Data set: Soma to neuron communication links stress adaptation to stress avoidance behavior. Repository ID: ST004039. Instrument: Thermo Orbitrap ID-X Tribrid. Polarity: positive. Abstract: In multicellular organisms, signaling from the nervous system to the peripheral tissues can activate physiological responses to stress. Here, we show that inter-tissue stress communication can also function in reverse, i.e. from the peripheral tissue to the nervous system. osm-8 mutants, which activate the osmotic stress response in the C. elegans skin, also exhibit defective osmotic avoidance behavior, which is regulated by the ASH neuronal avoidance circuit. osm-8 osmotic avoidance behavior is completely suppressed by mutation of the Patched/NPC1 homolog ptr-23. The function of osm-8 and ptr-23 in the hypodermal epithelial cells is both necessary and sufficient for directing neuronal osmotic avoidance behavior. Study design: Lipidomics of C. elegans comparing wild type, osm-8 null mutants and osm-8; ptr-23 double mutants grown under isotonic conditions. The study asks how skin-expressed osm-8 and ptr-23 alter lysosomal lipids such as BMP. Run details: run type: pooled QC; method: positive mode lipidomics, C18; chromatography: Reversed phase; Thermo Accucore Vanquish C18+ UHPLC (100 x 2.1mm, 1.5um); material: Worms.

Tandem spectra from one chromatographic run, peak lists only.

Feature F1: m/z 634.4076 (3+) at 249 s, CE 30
184.0731 (100), 634.4158 (45), 476.3167 (14), 868.5509 (9), 202.1071 (8), 334.7281 (8), 375.7657 (8), 476.8182 (7), 184.1695 (6), 534.3623 (5)

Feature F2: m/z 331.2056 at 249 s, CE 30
331.2063 (100), 89.1947 (15)

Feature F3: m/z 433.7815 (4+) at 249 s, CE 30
284.6847 (100), 202.1075 (78), 285.1841 (64), 485.2864 (51), 170.5616 (44), 284.1915 (44), 191.2138 (43), 419.7624 (43), 155.1050 (43)

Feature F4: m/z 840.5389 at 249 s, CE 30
184.0731 (100), 185.0760 (2)

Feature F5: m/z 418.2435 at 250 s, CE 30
88.1120 (100), 59.0606 (40), 99.0438 (37), 97.0646 (35)

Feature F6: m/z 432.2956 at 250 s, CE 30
88.1122 (100), 119.0856 (23), 123.1167 (23), 174.9943 (23)

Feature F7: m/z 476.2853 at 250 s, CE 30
202.1067 (100), 123.1166 (99), 102.0909 (79), 95.0852 (54), 102.1278 (53), 334.7259 (49), 74.0960 (49), 85.9241 (45), 113.0595 (45), 82.9653 (44)

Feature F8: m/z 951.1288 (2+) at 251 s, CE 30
951.1293 (100), 184.1693 (58), 385.2695 (20), 801.0365 (19), 800.5353 (19), 285.1813 (16), 202.1067 (15), 166.1585 (15), 658.9455 (13), 659.4466 (13)

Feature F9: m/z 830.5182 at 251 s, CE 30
184.0732 (100), 185.0767 (4), 124.9998 (2)

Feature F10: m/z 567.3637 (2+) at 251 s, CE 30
567.3649 (100), 526.3246 (46), 202.1076 (27), 526.8251 (21), 425.7757 (18), 123.1173 (16), 325.7213 (14), 426.2727 (12), 285.1829 (12), 485.2904 (9)

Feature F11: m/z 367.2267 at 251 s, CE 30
175.1659 (100), 270.7135 (98), 164.1951 (88)

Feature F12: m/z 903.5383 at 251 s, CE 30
184.0732 (100), 866.5707 (7), 185.0767 (7), 721.4869 (3), 125.0001 (3), 166.1593 (2), 123.1172 (2)

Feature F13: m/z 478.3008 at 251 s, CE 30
88.1120 (100), 99.0439 (67), 306.3141 (62), 59.0603 (57), 57.9159 (43)

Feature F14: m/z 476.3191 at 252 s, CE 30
285.1860 (100), 123.1168 (82), 202.1071 (72), 88.1118 (67), 102.0913 (57), 85.0830 (39), 208.9067 (37), 347.2605 (36), 53.8943 (35), 71.0288 (35)

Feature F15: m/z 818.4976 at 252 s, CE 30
184.0732 (100), 185.0772 (5), 86.0962 (5), 635.4274 (3)

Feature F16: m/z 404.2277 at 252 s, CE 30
88.1120 (100), 99.0441 (44), 301.5215 (29), 191.9487 (28)

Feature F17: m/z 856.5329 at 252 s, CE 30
184.0731 (100), 185.0767 (5), 673.4407 (3), 124.9999 (2), 856.5456 (2)

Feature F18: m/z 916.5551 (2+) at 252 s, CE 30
184.0731 (100), 916.5585 (15), 618.4121 (3), 617.9019 (3), 552.8979 (3), 166.5400 (2), 185.2925 (2)

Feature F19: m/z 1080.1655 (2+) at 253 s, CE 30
1080.1709 (100), 216.1229 (56), 184.1690 (31), 166.1591 (26), 202.1072 (26), 285.1799 (23), 298.2011 (18), 385.2698 (17), 1081.6655 (17), 499.3012 (15)

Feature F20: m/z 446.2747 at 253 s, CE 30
88.1119 (100), 59.0606 (70), 76.9819 (53), 102.1276 (49), 91.9002 (47), 440.3210 (46), 386.0539 (46), 380.0805 (46)

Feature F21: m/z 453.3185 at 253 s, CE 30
453.3212 (100), 89.0599 (99), 451.4723 (66), 212.0216 (63), 149.9190 (57)

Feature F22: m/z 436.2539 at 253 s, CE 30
74.0963 (100), 149.0242 (78), 54.3403 (77), 281.6120 (74), 72.3692 (73), 97.0662 (69), 104.5564 (66)

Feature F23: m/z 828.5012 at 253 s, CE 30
184.0732 (100), 185.0768 (3), 104.1073 (2)

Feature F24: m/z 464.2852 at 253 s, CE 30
88.1119 (100), 129.6431 (83), 452.1450 (74), 259.3934 (72), 52.9554 (64)

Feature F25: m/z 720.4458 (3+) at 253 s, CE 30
720.4513 (100), 184.0733 (87), 216.1234 (29), 202.1077 (21), 649.4073 (15), 284.1866 (14), 285.1814 (13), 334.7278 (13), 533.3333 (13), 988.5873 (11)

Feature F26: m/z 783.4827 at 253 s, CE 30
184.0732 (100), 216.1229 (6), 123.1178 (4), 86.0966 (3), 643.4520 (3), 259.9803 (3), 84.0804 (2)

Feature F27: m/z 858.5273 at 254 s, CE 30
184.0734 (100), 124.9996 (3)

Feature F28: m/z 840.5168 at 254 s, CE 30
184.0732 (100), 840.5239 (2)

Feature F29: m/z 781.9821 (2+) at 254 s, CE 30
216.1228 (100), 781.9821 (76), 184.0730 (36), 298.2015 (25), 533.3325 (23), 202.1075 (23), 674.9200 (22), 1265.7598 (21), 391.7445 (20), 499.3009 (17)

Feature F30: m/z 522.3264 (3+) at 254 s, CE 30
216.1227 (100), 202.1077 (39), 699.4070 (28), 391.7444 (27), 450.2861 (25), 285.1852 (24), 284.6836 (19), 522.3264 (17), 217.1262 (16), 450.6221 (15)

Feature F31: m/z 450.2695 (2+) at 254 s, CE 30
120.0574 (100), 133.8207 (92)

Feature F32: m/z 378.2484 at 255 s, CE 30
99.0442 (100), 97.0643 (79), 184.0731 (66), 91.0273 (57), 69.0336 (56), 57.0335 (53), 113.8548 (51), 111.0801 (49), 76.0560 (42)

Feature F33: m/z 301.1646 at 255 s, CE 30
74.3255 (100), 110.6497 (95), 229.5116 (89), 86.0955 (86), 73.5502 (84)

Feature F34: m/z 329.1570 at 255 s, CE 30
83.7859 (100), 66.5970 (91)

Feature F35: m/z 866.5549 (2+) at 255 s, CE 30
866.5556 (100), 216.1228 (43), 184.1693 (37), 184.0732 (18), 202.1071 (15), 285.1810 (14), 166.1588 (13), 298.2011 (13), 759.4948 (12), 617.9055 (11)

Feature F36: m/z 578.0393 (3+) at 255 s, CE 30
578.0400 (100), 216.1228 (61), 284.6832 (45), 202.1073 (43), 391.7430 (36), 334.7277 (34), 507.0010 (32), 506.6654 (32), 485.2861 (30), 184.1690 (26)

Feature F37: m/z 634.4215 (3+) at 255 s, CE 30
634.4199 (100), 184.0732 (53), 476.3171 (44), 184.1693 (26), 868.5519 (26), 375.7676 (24), 476.8195 (18), 202.1069 (18), 334.7291 (18), 325.7221 (16)

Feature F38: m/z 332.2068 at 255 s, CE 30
88.1119 (100), 123.0808 (95), 169.0864 (79), 332.2081 (71)

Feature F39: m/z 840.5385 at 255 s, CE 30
184.0733 (100), 840.5315 (2), 185.0766 (2), 125.0000 (2)

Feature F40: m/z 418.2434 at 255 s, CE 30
109.0651 (100), 88.1114 (91), 99.0437 (89), 302.6879 (86), 170.8299 (85)

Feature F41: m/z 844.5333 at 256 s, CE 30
184.0733 (100), 185.0767 (5), 124.9996 (4)

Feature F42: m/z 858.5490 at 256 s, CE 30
184.0732 (100), 124.9995 (3), 185.0762 (2)

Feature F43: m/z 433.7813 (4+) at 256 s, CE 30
380.2535 (100), 202.1086 (88), 285.1859 (86), 334.7280 (77), 528.3259 (62), 250.1518 (55), 324.2227 (53), 284.6872 (51), 469.7608 (48), 957.2184 (46)

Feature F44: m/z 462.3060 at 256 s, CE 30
88.1118 (100), 102.1280 (54), 97.0645 (46), 393.3948 (42), 218.7533 (37), 255.8525 (34)

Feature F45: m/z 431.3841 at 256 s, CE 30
88.1119 (100), 59.0603 (88), 149.7874 (65), 350.5342 (60), 145.7764 (56), 83.5271 (55), 145.8438 (54), 157.5990 (54), 72.8137 (53)

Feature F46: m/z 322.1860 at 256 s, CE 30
230.8131 (100), 97.8522 (90), 172.7057 (85), 61.1684 (83), 58.5694 (80)

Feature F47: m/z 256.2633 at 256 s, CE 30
256.2639 (100), 82.3230 (13), 200.8373 (11), 52.2507 (11), 212.6875 (11), 179.5467 (11), 53.1202 (10), 83.4958 (10), 63.7646 (9)

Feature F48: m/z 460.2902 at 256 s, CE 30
119.0852 (100), 88.1120 (80), 88.1186 (42), 149.1677 (40), 342.3813 (38)

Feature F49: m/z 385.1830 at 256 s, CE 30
184.0733 (100), 88.1121 (89), 97.0645 (72), 109.0648 (68), 50.0462 (62), 67.9028 (59), 123.0813 (59), 123.0418 (58), 99.9000 (56), 209.2074 (53)

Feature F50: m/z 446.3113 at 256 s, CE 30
88.1120 (100), 59.0605 (63), 123.0796 (43), 375.9069 (42)

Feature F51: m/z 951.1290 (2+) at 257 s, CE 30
951.1259 (100), 184.1694 (68), 801.0353 (21), 800.5344 (17), 385.2697 (17), 166.1588 (17), 202.1073 (17), 285.1811 (16), 952.6302 (15), 759.4954 (14)

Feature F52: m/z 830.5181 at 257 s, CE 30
184.0732 (100), 185.0772 (3), 124.9997 (2)

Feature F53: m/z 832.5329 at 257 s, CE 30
184.0732 (100), 185.0760 (5)

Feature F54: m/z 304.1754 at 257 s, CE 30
72.0031 (100), 228.3003 (99), 121.0420 (93), 71.1029 (88)

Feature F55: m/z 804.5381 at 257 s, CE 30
184.0732 (100), 185.0777 (4), 86.0963 (4)

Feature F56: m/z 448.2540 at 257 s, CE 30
88.1120 (100), 69.5870 (29), 127.6545 (29), 116.9826 (26), 65.0471 (24), 80.6006 (24), 282.3722 (23), 58.7787 (23), 99.7896 (23)

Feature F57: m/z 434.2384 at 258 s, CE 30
88.1120 (100), 74.0964 (61), 123.0803 (60), 388.8041 (58), 123.1173 (57), 85.0647 (56), 202.1076 (54), 75.0843 (48)

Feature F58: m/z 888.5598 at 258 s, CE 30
184.0734 (100), 184.0523 (4), 185.0768 (3), 888.5652 (3), 705.4760 (3), 216.1245 (3), 492.2822 (2), 356.7398 (2), 593.6166 (2), 749.7387 (2)

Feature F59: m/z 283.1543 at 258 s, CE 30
104.9924 (100), 145.5652 (95), 50.8264 (90), 144.3813 (86)

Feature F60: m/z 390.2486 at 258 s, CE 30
149.0235 (100), 184.0738 (70), 182.1785 (40), 125.1682 (28)

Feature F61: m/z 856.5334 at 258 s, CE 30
184.0731 (100), 185.0763 (4), 856.5406 (3), 124.9999 (3)

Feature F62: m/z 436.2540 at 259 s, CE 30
99.0436 (100), 111.8622 (68), 152.9683 (64), 307.1290 (64)

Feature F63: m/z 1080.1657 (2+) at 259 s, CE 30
1080.1798 (100), 184.1692 (60), 216.1231 (58), 285.1811 (26), 202.1077 (25), 166.1587 (24), 385.2700 (19), 298.2002 (17), 930.0686 (14), 973.6061 (14)

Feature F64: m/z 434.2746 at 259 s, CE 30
88.1120 (100), 97.0651 (52), 123.1168 (39), 399.8069 (36), 59.0604 (36), 174.7964 (35)

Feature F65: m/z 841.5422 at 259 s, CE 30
184.0732 (100), 185.0766 (8), 124.9995 (2)

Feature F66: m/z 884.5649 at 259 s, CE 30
184.0731 (100), 838.5229 (3), 701.4816 (3), 884.5552 (2), 185.0775 (2)

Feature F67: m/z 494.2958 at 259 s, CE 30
279.7998 (100), 237.0789 (95), 95.0853 (86), 124.9496 (81)

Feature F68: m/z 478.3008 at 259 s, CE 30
88.1118 (100), 97.0647 (47), 95.0854 (41), 59.0604 (38), 335.0359 (38), 235.8192 (34)

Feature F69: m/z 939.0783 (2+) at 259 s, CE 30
939.0777 (100), 246.1333 (51), 216.1230 (47), 285.1820 (33), 184.0734 (33), 202.1080 (29), 328.2135 (26), 406.7496 (20), 485.2861 (19), 166.1593 (18)

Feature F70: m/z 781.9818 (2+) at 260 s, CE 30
781.9819 (100), 216.1228 (85), 184.0732 (67), 298.2011 (45), 674.9218 (35), 202.1073 (32), 285.1815 (28), 533.3329 (28), 574.3719 (27), 391.7433 (25)

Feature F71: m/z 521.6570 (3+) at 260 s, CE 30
216.1225 (100), 450.2854 (73), 285.1847 (70), 284.6829 (70), 391.7417 (67), 202.1068 (60), 485.2842 (58), 392.2480 (49), 521.6530 (47), 450.9510 (44)

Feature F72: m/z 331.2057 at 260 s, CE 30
331.2061 (100), 169.0858 (17), 294.8707 (17), 313.1942 (17)

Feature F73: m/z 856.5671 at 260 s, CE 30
184.0732 (100), 185.0769 (3), 673.4435 (2)

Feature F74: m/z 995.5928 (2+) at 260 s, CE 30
216.1227 (100), 995.5896 (58), 298.2019 (30), 166.1588 (24), 202.1067 (23), 285.1810 (20), 1693.9788 (16), 499.3013 (14), 888.5267 (12), 889.0376 (12)

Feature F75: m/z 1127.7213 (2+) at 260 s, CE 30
1127.7303 (100), 166.1588 (52), 216.1227 (39), 298.2004 (30), 202.1072 (25), 423.3218 (24), 341.2454 (23), 285.1816 (20), 706.5034 (19), 624.4200 (17)

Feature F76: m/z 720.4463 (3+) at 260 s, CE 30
184.0729 (100), 720.4399 (60), 216.1229 (44), 202.1079 (23), 476.3177 (22), 325.7224 (21), 485.2873 (17), 185.0772 (15), 284.1861 (13), 968.4391 (11)

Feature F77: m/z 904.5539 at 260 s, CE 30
184.0731 (100), 184.0525 (5), 721.4820 (4), 185.0771 (3), 125.0002 (3), 475.3444 (2), 135.0818 (2), 546.3596 (2), 432.2805 (2)

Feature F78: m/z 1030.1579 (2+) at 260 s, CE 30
1030.1635 (100), 184.1692 (53), 216.1229 (50), 1031.6750 (28), 202.1072 (21), 385.2716 (20), 285.1812 (19), 166.1593 (18), 298.2011 (18), 184.0743 (17)

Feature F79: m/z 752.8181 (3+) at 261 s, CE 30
184.0732 (100), 752.8171 (54), 216.1227 (28), 202.1075 (21), 312.7145 (15), 285.1829 (11), 166.1595 (11), 485.2847 (10), 284.1860 (9), 681.1072 (9)

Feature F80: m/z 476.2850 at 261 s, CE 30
57.6340 (100), 169.2257 (96), 68.9686 (92), 279.2823 (90), 334.6450 (88), 190.2965 (83)

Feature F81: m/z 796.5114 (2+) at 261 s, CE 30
184.0734 (100), 778.5187 (10), 779.0218 (7), 796.5124 (6), 166.1587 (3), 1390.8833 (2)

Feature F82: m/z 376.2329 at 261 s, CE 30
88.1121 (100), 184.0720 (50), 59.0604 (45), 147.0024 (44), 130.1265 (40), 177.1658 (38), 142.0336 (36)

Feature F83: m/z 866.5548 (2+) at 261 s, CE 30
184.0731 (100), 866.5508 (21), 683.4721 (7), 807.4572 (4), 184.1700 (3), 216.1243 (3)

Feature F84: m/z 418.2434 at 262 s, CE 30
88.1121 (100), 102.1281 (48), 59.0607 (39), 164.1163 (36), 60.9123 (34)

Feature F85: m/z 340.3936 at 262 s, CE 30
340.3942 (100), 78.8953 (5), 243.1608 (4)

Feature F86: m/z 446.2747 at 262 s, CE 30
88.1120 (100), 59.0603 (43), 348.4326 (29), 194.0004 (29), 257.7878 (27), 96.9729 (25), 97.9759 (25)

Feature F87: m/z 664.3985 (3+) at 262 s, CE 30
184.0729 (100), 216.1222 (22), 664.3998 (19), 202.1077 (12), 593.0213 (11), 523.4042 (8), 463.7635 (7), 498.6289 (6), 982.6112 (6), 646.4023 (5)

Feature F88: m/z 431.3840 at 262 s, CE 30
88.1122 (100), 59.0605 (61), 81.0702 (56), 54.9318 (39), 78.0093 (33)

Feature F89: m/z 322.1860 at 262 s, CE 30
99.0441 (100), 134.6157 (99), 184.3992 (99), 172.4574 (97), 97.0650 (86), 130.5130 (83), 98.2102 (83)

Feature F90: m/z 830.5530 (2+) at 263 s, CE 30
184.0731 (100), 830.5495 (12), 185.0760 (3)

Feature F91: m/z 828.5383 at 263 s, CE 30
184.0732 (100), 828.5429 (5), 185.0773 (3)

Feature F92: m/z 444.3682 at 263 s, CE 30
157.0497 (100), 59.0602 (66), 88.1119 (49), 412.3169 (29), 171.9099 (29), 268.7276 (28), 389.3159 (27)

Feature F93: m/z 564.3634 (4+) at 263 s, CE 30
173.0813 (100), 184.0737 (68), 392.2957 (48), 485.2847 (34), 202.1085 (32), 433.6222 (30), 312.7143 (30), 357.0034 (27), 564.3699 (27), 212.3269 (27)

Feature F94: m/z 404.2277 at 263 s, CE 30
88.1122 (100), 57.6142 (37), 175.0175 (35), 233.1090 (35), 249.6830 (34), 117.3115 (32)

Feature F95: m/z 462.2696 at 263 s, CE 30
88.1121 (100), 328.2508 (67), 441.7489 (57), 97.0646 (47), 102.1278 (46), 158.9882 (46), 183.8093 (42), 124.8412 (41), 66.9973 (41)

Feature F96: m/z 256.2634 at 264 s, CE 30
256.2630 (100), 239.1283 (11), 111.0423 (10), 65.8883 (9)

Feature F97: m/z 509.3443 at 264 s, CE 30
509.3495 (100), 104.1069 (88), 59.0603 (32), 310.8246 (25)

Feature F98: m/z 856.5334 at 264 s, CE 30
184.0731 (100), 125.0000 (3), 185.0762 (3)

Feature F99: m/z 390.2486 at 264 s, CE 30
149.0237 (100), 88.1119 (58), 184.0740 (49), 279.8507 (32), 118.0360 (30), 167.0350 (29), 295.0369 (28), 247.7630 (27), 60.9499 (25), 133.1733 (25)

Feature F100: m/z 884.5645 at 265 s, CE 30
184.0730 (100), 884.5585 (5), 838.5231 (4), 185.0770 (2), 701.4708 (2)
